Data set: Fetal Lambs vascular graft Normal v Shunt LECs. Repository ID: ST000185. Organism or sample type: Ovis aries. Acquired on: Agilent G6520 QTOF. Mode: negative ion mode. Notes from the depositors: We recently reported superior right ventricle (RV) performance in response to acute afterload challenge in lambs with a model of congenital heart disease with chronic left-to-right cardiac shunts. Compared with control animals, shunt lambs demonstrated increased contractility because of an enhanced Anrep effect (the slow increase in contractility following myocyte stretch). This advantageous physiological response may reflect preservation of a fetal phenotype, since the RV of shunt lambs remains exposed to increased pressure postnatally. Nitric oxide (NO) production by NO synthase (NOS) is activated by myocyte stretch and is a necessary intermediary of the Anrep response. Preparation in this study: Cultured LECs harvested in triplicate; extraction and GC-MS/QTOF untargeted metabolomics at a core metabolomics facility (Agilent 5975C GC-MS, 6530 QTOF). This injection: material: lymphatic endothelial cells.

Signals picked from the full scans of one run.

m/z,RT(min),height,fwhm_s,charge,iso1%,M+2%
208.071,26.01,9.1e2,43,-,-,-
210.917,26.01,8.9e2,8,-,-,-
176.930,26.03,1.5e3,75,-,-,-
233.041,26.03,9.9e2,6,-,-,-
285.042,26.03,8.3e2,16,-,-,-
312.899,26.05,9.2e2,40,-,-,-
134.973,26.05,9.2e2,22,-,-,-
161.005,26.05,8.6e2,45,-,-,-
434.876,26.06,8.4e2,6,-,-,-
458.899,26.06,8.2e2,22,-,-,-
193.030,26.08,1.6e3,5,-,-,-
234.921,26.08,1.4e3,10,-,-,-
580.813,26.08,1.3e3,47,-,-,-
1031.988,26.08,1.2e3,5,-,-,-
399.865,26.08,9.7e2,19,-,-,-
250.019,26.08,8.1e2,8,-,-,-
319.230,26.08,8.1e2,30,-,-,-
499.842,26.10,8.8e2,17,-,-,-
222.027,26.11,1.6e3,61,-,-,-
214.914,26.11,1.3e3,40,-,-,-
519.847,26.13,1.2e3,42,-,-,-
445.256,26.13,1.0e3,31,-,-,-
198.955,26.13,9.6e2,17,-,-,-
612.784,26.13,9.2e2,16,-,-,-
657.790,26.13,9.1e2,58,-,-,-
280.240,26.13,8.0e2,7,-,-,-
455.834,26.16,1.3e3,100,-,-,-
300.993,26.18,1.1e3,15,-,-,-
311.163,26.18,8.7e2,12,-,-,-
596.803,26.18,8.5e2,19,-,-,-
138.937,26.20,1.0e3,18,-,-,-
260.918,26.21,8.6e2,39,-,-,-
595.789,26.21,8.2e2,48,-,-,-
430.833,26.23,1.4e3,8,-,-,-
218.924,26.23,1.1e3,50,-,-,-
655.790,26.23,8.0e2,39,-,-,-
265.032,26.25,1.6e3,25,-,-,-
434.872,26.25,1.2e3,10,-,-,-
445.183,26.25,8.1e2,7,-,-,-
234.919,26.26,1.3e3,7,-,-,-
553.817,26.26,9.8e2,34,-,-,-
256.898,26.28,1.0e3,53,-,-,-
163.004,26.28,9.3e2,31,-,-,-
168.964,26.30,1.0e3,18,-,-,-
416.875,26.30,1.0e3,12,-,-,-
233.044,26.31,1.2e3,14,-,-,-
441.240,26.31,8.5e2,14,-,-,-
278.943,26.33,1.3e3,57,-,-,-
282.250,26.33,1.2e3,15,-,-,-
399.859,26.33,8.2e2,24,-,-,-
222.027,26.35,1.2e3,77,-,-,-
220.921,26.35,8.3e2,19,-,-,-
372.869,26.36,9.5e2,24,-,-,-
254.954,26.36,8.6e2,37,-,-,-
280.235,26.36,8.0e2,20,-,-,-
501.838,26.38,1.0e3,17,-,-,-
134.972,26.38,9.1e2,25,-,-,-
462.896,26.38,8.3e2,9,-,-,-
205.012,26.40,1.1e3,21,-,-,-
252.901,26.41,1.3e3,14,-,-,-
354.853,26.41,1.1e3,42,-,-,-
460.896,26.41,1.0e3,18,-,-,-
410.856,26.43,1.6e3,16,-,-,-
353.856,26.43,1.1e3,58,-,-,-
396.217,26.43,9.6e2,116,-,-,-
264.032,26.43,9.1e2,5,-,-,-
434.880,26.45,1.2e3,9,-,-,-
233.040,26.45,9.1e2,7,-,-,-
318.892,26.46,1.6e3,55,-,-,-
208.069,26.46,9.3e2,17,-,-,-
537.809,26.48,8.0e2,13,-,-,-
256.897,26.50,9.9e2,94,-,-,-
259.921,26.51,1.3e3,64,-,-,-
612.786,26.51,9.0e2,22,-,-,-
656.790,26.53,1.5e3,97,-,-,-
209.005,26.53,1.1e3,108,-,-,-
264.035,26.53,1.0e3,32,-,-,-
639.781,26.53,8.0e2,42,-,-,-
432.908,26.55,8.1e2,20,-,-,-
517.849,26.56,1.4e3,74,-,-,-
408.864,26.56,1.4e3,27,-,-,-
138.940,26.56,1.1e3,19,-,-,-
462.896,26.56,9.3e2,37,-,-,-
399.858,26.58,9.1e2,9,-,-,-
216.923,26.59,1.4e3,40,-,-,-
499.847,26.59,1.0e3,37,-,-,-
520.847,26.59,9.6e2,47,-,-,-
560.807,26.59,8.6e2,38,1,48,-
533.811,26.61,1.4e3,152,-,-,-
214.914,26.61,1.3e3,23,-,-,-
116.997,26.61,8.4e2,19,-,-,-
252.904,26.63,1.2e3,22,-,-,-
580.813,26.63,1.0e3,24,-,-,-
205.017,26.63,9.0e2,19,-,-,-
158.919,26.63,8.0e2,14,-,-,-
413.844,26.64,1.2e3,11,-,-,-
339.893,26.64,9.5e2,48,-,-,-
210.921,26.64,9.2e2,48,-,-,-
161.002,26.64,9.0e2,7,-,-,-
438.855,26.66,1.7e3,26,-,-,-
265.034,26.66,1.4e3,38,-,-,-
439.874,26.66,1.3e3,15,-,-,-
138.936,26.66,1.3e3,44,-,-,-
374.865,26.68,8.0e2,6,-,-,-
490.801,26.69,1.2e3,122,-,-,-
260.919,26.69,8.7e2,6,-,-,-
312.899,26.71,1.1e3,33,-,-,-
372.869,26.71,1.0e3,23,-,-,-
417.257,26.71,9.9e2,18,-,-,-
553.815,26.71,8.6e2,20,-,-,-
137.938,26.73,1.1e3,8,-,-,-
305.217,26.73,9.7e2,43,-,-,-
473.267,26.73,9.6e2,7,-,-,-
98.952,26.74,1.2e3,46,-,-,-
353.854,26.74,1.1e3,12,-,-,-
173.076,26.74,1.1e3,37,-,-,-
430.898,26.74,8.0e2,8,-,-,-
434.874,26.76,1.1e3,21,-,-,-
866.004,26.76,9.2e2,40,-,-,-
449.291,26.78,1.3e3,7,-,-,-
253.024,26.79,1.4e3,27,-,-,-
137.936,26.79,1.3e3,119,-,-,-
275.221,26.79,8.6e2,11,-,-,-
208.069,26.81,1.4e3,28,-,-,-
223.022,26.81,1.3e3,35,-,-,-
285.047,26.81,1.2e3,50,-,-,-
312.987,26.81,9.8e2,27,-,-,-
500.854,26.81,8.6e2,7,-,-,-
233.043,26.83,1.2e3,7,-,-,-
214.916,26.83,1.1e3,53,-,-,-
155.059,26.83,9.3e2,47,-,-,-
203.016,26.83,9.2e2,7,-,-,-
439.871,26.83,8.2e2,14,-,-,-
168.963,26.84,1.1e3,36,-,-,-
134.973,26.84,8.4e2,33,-,-,-
252.901,26.86,1.1e3,8,-,-,-
394.974,26.86,9.4e2,13,-,-,-
406.866,26.86,8.9e2,15,-,-,-
476.334,26.86,8.3e2,6,-,-,-
591.333,26.86,8.2e2,16,-,-,-
280.980,26.88,1.5e3,19,-,-,-
410.854,26.88,1.5e3,62,-,-,-
177.037,26.88,1.3e3,22,-,-,-
394.969,26.88,1.1e3,15,-,-,-
449.287,26.88,1.1e3,47,-,-,-
969.005,26.88,8.7e2,49,-,-,-
275.217,26.89,1.1e3,27,-,-,-
278.946,26.89,1.1e3,9,-,-,-
288.908,26.89,1.0e3,15,-,-,-
291.200,26.89,9.6e2,14,-,-,-
304.987,26.89,9.3e2,12,-,-,-
177.034,26.89,9.1e2,8,-,-,-
236.175,26.89,8.7e2,9,-,-,-
444.969,26.91,1.6e3,10,-,-,-
459.302,26.91,1.6e3,28,-,-,-
434.296,26.91,1.5e3,37,-,-,-
430.968,26.91,1.5e3,9,-,-,-
300.989,26.91,1.5e3,20,-,-,-
447.273,26.91,1.2e3,39,-,-,-
174.058,26.91,1.1e3,56,-,-,-
435.285,26.91,1.0e3,12,-,-,-
581.367,26.93,1.6e3,28,-,-,-
416.269,26.94,1.4e3,44,-,-,-
607.380,26.94,1.1e3,28,-,-,-
305.217,26.94,9.6e2,9,-,-,-
210.927,26.94,9.4e2,17,-,-,-
214.912,26.96,1.1e3,14,-,-,-
122.032,26.96,9.4e2,39,-,-,-
176.928,26.98,1.4e3,12,-,-,-
201.025,26.98,1.4e3,54,-,-,-
436.866,26.98,1.4e3,24,-,-,-
434.886,26.98,9.5e2,8,-,-,-
319.230,26.98,8.7e2,25,-,-,-
249.974,26.99,1.3e3,20,-,-,-
473.279,26.99,1.1e3,17,-,-,-
461.294,26.99,9.7e2,14,-,-,-
432.896,26.99,8.6e2,29,-,-,-
485.134,27.01,1.6e3,16,-,-,-
517.088,27.01,1.4e3,9,-,-,-
997.015,27.01,8.7e2,41,-,-,-
241.218,27.03,1.2e3,7,-,-,-
276.946,27.06,1.5e3,65,-,-,-
233.045,27.06,1.2e3,51,-,-,-
269.247,27.06,8.4e2,24,-,-,-
195.028,27.06,8.2e2,31,-,-,-
284.268,27.08,1.6e3,11,-,-,-
253.028,27.08,1.2e3,42,-,-,-
339.198,27.08,9.7e2,23,-,-,-
280.235,27.11,1.1e3,31,-,-,-
607.385,27.11,9.1e2,37,-,-,-
216.924,27.13,1.6e3,76,-,-,-
218.924,27.13,1.2e3,30,-,-,-
177.040,27.13,1.1e3,18,-,-,-
225.511,27.14,8.7e2,7,-,-,-
278.943,27.18,1.2e3,12,-,-,-
285.048,27.18,8.5e2,14,-,-,-
461.284,27.18,8.4e2,11,-,-,-
196.892,27.19,1.3e3,12,-,-,-
440.862,27.19,1.3e3,49,-,-,-
264.034,27.19,1.0e3,11,-,-,-
434.878,27.19,9.3e2,21,-,-,-
312.171,27.21,1.1e3,47,-,-,-
177.037,27.21,1.1e3,9,-,-,-
445.191,27.21,9.7e2,9,-,-,-
220.925,27.21,8.2e2,70,-,-,-
330.983,27.23,9.8e2,9,-,-,-
459.293,27.24,1.0e3,26,-,-,-
138.938,27.26,9.2e2,17,-,-,-
195.031,27.26,8.4e2,16,-,-,-
457.828,27.26,8.1e2,10,-,-,-
473.274,27.28,1.0e3,14,-,-,-
210.926,27.28,9.6e2,10,-,-,-
285.098,27.28,8.5e2,7,-,-,-
257.923,27.28,8.0e2,57,-,-,-
337.899,27.29,1.4e3,24,-,-,-
280.978,27.31,1.0e3,11,-,-,-
335.903,27.33,1.5e3,12,-,-,-
280.984,27.33,1.1e3,8,-,-,-
1031.016,27.33,8.1e2,12,-,-,-
227.203,27.34,1.6e3,11,-,-,-
278.945,27.34,1.5e3,23,-,-,-
445.183,27.34,1.1e3,26,-,-,-
288.909,27.34,1.1e3,33,-,-,-
161.004,27.34,1.0e3,39,-,-,-
291.199,27.34,8.8e2,11,-,-,-
416.869,27.34,8.2e2,11,-,-,-
186.973,27.36,1.3e3,55,-,-,-
243.968,27.36,1.1e3,93,-,-,-
406.864,27.36,9.6e2,39,-,-,-
356.994,27.36,9.0e2,32,-,-,-
330.982,27.38,1.2e3,20,-,-,-
177.042,27.38,1.1e3,8,-,-,-
304.986,27.38,1.1e3,26,-,-,-
264.038,27.38,9.6e2,10,-,-,-
209.003,27.38,8.5e2,14,-,-,-
172.832,27.39,8.2e2,8,-,-,-
445.266,27.41,9.5e2,14,-,-,-
129.092,27.43,1.0e3,22,-,-,-
434.877,27.44,8.8e2,9,-,-,-
457.833,27.46,9.2e2,15,-,-,-
168.965,27.48,8.7e2,28,-,-,-
297.150,27.48,8.6e2,13,-,-,-
1031.981,27.49,1.4e3,83,-,-,-
443.255,27.49,1.2e3,30,-,-,-
223.023,27.49,1.1e3,11,-,-,-
218.922,27.51,1.3e3,50,-,-,-
434.294,27.51,8.7e2,25,-,-,-
536.806,27.53,1.1e3,23,-,-,-
430.838,27.54,9.9e2,9,-,-,-
323.011,27.54,9.8e2,23,-,-,-
337.897,27.56,1.5e3,106,-,-,-
436.861,27.56,1.3e3,6,-,-,-
243.967,27.56,1.0e3,7,-,-,-
225.012,27.56,8.7e2,7,-,-,-
241.216,27.56,8.6e2,39,-,-,-
196.881,27.58,1.5e3,7,-,-,-
280.982,27.58,1.5e3,10,-,-,-
291.201,27.58,9.3e2,12,-,-,-
264.034,27.58,9.3e2,11,-,-,-
402.973,27.58,8.0e2,21,-,-,-
216.921,27.59,1.2e3,9,-,-,-
170.833,27.59,8.6e2,87,-,-,-
203.014,27.59,8.6e2,5,-,-,-
459.287,27.59,8.4e2,17,-,-,-
233.924,27.61,1.3e3,92,-,-,-
443.250,27.61,1.0e3,9,-,-,-
462.897,27.61,9.6e2,40,-,-,-
447.276,27.61,9.1e2,7,-,-,-
186.976,27.61,8.6e2,7,-,-,-
1031.015,27.63,8.4e2,166,-,-,-
174.954,27.64,1.6e3,13,-,-,-
161.005,27.64,8.9e2,19,-,-,-
267.143,27.64,8.5e2,17,-,-,-
476.837,27.66,1.6e3,9,-,-,-
535.808,27.66,1.3e3,83,-,-,-
354.853,27.66,1.2e3,23,-,-,-
361.011,27.66,8.5e2,29,-,-,-
285.097,27.68,9.8e2,10,-,-,-
249.153,27.68,8.0e2,31,-,-,-
866.005,27.69,1.1e3,54,-,-,-
396.216,27.69,8.8e2,21,-,-,-
434.883,27.71,9.0e2,6,-,-,-
174.958,27.73,1.3e3,13,-,-,-
280.981,27.73,1.0e3,6,-,-,-
536.810,27.76,9.9e2,20,-,-,-
344.965,27.76,9.8e2,13,-,-,-
581.365,27.76,9.7e2,13,-,-,-
177.039,27.76,9.5e2,15,-,-,-
174.058,27.76,9.3e2,35,-,-,-
171.102,27.76,9.2e2,59,-,-,-
277.205,27.76,8.0e2,18,-,-,-
223.021,27.78,1.4e3,26,-,-,-
252.902,27.78,1.0e3,71,-,-,-
203.012,27.78,9.0e2,13,-,-,-
410.858,27.79,1.4e3,63,-,-,-
233.043,27.79,1.1e3,11,-,-,-
272.883,27.79,1.0e3,108,-,-,-
305.215,27.81,1.1e3,23,-,-,-
484.941,27.81,1.0e3,43,-,-,-
691.973,27.81,9.4e2,14,-,-,-
285.044,27.81,8.9e2,16,-,-,-
445.224,27.81,8.7e2,9,-,-,-
494.954,27.81,8.5e2,6,-,-,-
460.904,27.83,9.0e2,18,-,-,-
1176.233,27.84,1.3e3,44,-,-,-
350.850,27.84,8.0e2,23,-,-,-
278.942,27.86,1.4e3,18,-,-,-
210.931,27.86,9.8e2,36,-,-,-
482.940,27.86,9.2e2,40,-,-,-
380.968,27.86,9.1e2,18,-,-,-
354.850,27.86,8.5e2,19,-,-,-
440.861,27.88,1.2e3,17,-,-,-
280.974,27.88,1.0e3,6,-,-,-
264.035,27.88,9.3e2,10,-,-,-
220.922,27.88,8.4e2,24,-,-,-
430.835,27.89,9.3e2,54,-,-,-
432.261,27.89,9.3e2,23,-,-,-
498.882,27.89,8.0e2,32,-,-,-
438.857,27.91,1.5e3,66,-,-,-
457.829,27.91,1.0e3,34,-,-,-
267.148,27.91,8.4e2,12,-,-,-
319.229,27.91,8.3e2,45,-,-,-
177.042,27.93,9.7e2,13,-,-,-
552.819,27.93,9.7e2,4,-,-,-
691.979,27.93,9.3e2,15,-,-,-
192.885,27.94,1.5e3,24,-,-,-
253.026,27.94,1.2e3,30,-,-,-
445.185,27.98,1.2e3,6,-,-,-
354.855,27.98,8.1e2,14,-,-,-
402.979,27.99,1.1e3,54,-,-,-
319.227,27.99,9.3e2,9,-,-,-
443.253,27.99,8.7e2,15,-,-,-
181.005,28.01,8.4e2,48,-,-,-
129.091,28.03,9.1e2,38,-,-,-
358.879,28.03,8.2e2,13,-,-,-
338.897,28.04,1.1e3,25,-,-,-
434.963,28.04,8.4e2,37,-,-,-
288.907,28.06,1.1e3,17,-,-,-
247.051,28.06,9.4e2,8,-,-,-
356.993,28.08,1.1e3,34,-,-,-
243.969,28.08,9.8e2,20,-,-,-
339.197,28.09,1.1e3,26,-,-,-
330.984,28.09,8.6e2,30,-,-,-
241.216,28.09,8.1e2,17,-,-,-
354.852,28.11,9.0e2,37,-,-,-
297.153,28.11,8.4e2,35,-,-,-
436.863,28.13,1.3e3,28,-,-,-
210.928,28.13,8.3e2,13,-,-,-
269.245,28.13,8.0e2,13,-,-,-
254.903,28.16,1.3e3,8,-,-,-
158.919,28.16,8.0e2,17,-,-,-
473.847,28.18,1.4e3,35,-,-,-
196.882,28.18,1.3e3,16,-,-,-
323.012,28.18,9.7e2,20,-,-,-
552.820,28.18,8.7e2,51,-,-,-
282.249,28.19,1.6e3,11,-,-,-
282.254,28.21,1.6e3,8,-,-,-
218.924,28.21,1.2e3,30,-,-,-
209.007,28.21,1.1e3,6,-,-,-
482.940,28.21,8.2e2,16,-,-,-
691.975,28.23,1.1e3,33,-,-,-
243.966,28.23,1.1e3,11,-,-,-
494.950,28.23,8.6e2,10,-,-,-
318.897,28.23,8.3e2,5,-,-,-
380.962,28.23,8.0e2,5,-,-,-
174.957,28.26,1.4e3,39,-,-,-
370.871,28.26,1.3e3,36,-,-,-
156.947,28.26,1.2e3,36,-,-,-
406.868,28.28,1.0e3,31,-,-,-
210.933,28.28,9.1e2,11,-,-,-
350.851,28.28,8.0e2,18,-,-,-
285.099,28.29,1.2e3,23,-,-,-
402.975,28.29,9.5e2,16,-,-,-
177.040,28.31,1.3e3,21,-,-,-
201.114,28.33,1.1e3,34,-,-,-
544.962,28.33,8.8e2,39,-,-,-
339.203,28.33,8.4e2,11,-,-,-
278.945,28.34,1.2e3,20,-,-,-
264.033,28.34,1.2e3,15,-,-,-
186.974,28.34,1.1e3,38,-,-,-
473.268,28.34,8.3e2,6,-,-,-
319.230,28.36,1.0e3,25,-,-,-
280.983,28.36,9.7e2,12,-,-,-
181.001,28.36,8.0e2,6,-,-,-
223.024,28.38,1.3e3,19,-,-,-
171.102,28.38,9.4e2,28,-,-,-
536.806,28.38,8.9e2,48,-,-,-
304.986,28.39,1.2e3,15,-,-,-
252.904,28.39,1.2e3,22,-,-,-
165.014,28.39,1.1e3,8,-,-,-
285.095,28.39,9.2e2,14,-,-,-
460.909,28.39,8.8e2,12,-,-,-
406.860,28.39,8.4e2,15,-,-,-
250.020,28.41,9.7e2,8,-,-,-
356.994,28.41,8.1e2,26,-,-,-
305.220,28.43,1.4e3,16,-,-,-
243.966,28.43,1.1e3,11,-,-,-
196.890,28.43,1.0e3,8,-,-,-
439.111,28.43,9.3e2,12,-,-,-
361.010,28.43,8.5e2,34,-,-,-
